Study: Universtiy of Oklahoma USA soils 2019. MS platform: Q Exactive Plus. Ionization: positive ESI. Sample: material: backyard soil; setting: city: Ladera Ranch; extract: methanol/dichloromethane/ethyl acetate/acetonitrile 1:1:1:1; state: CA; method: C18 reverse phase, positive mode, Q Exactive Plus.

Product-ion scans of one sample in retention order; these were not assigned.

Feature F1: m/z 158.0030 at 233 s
148.0185|10  130.0080|8  125.0026|100  120.0237|7  106.9922|64  97.0080|74  78.9976|24  56.9655|6

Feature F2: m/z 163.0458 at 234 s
163.0457|49  140.0298|100  139.9821|41  138.0344|7  122.0192|6  116.9663|23  98.9560|4  84.9601|6  80.9455|15

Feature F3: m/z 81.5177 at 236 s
79.0552|5  56.9655|100  54.0346|5

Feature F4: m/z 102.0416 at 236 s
88.0236|23  79.0184|49  70.0131|11  56.9655|100

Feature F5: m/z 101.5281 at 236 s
88.0236|17  79.0184|51  70.0132|16  56.9655|100

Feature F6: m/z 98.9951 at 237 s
81.0455|8  79.0789|5  71.0498|7  56.9655|100

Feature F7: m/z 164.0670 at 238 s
141.0246|41  140.9820|11  140.0298|9  123.0403|14  118.0351|28  117.9663|8  100.0247|100  82.0142|18

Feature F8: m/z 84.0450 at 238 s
84.0449|100  60.9585|1  56.0502|18

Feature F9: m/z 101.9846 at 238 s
88.0235|24  79.0184|45  70.0131|13  56.9655|100

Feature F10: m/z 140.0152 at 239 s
116.9725|6  116.9652|10  114.0889|7  74.0970|100  56.9656|21

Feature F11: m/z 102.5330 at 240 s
88.0236|21  79.0184|42  70.0131|11  56.9655|100

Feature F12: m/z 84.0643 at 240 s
56.0502|100
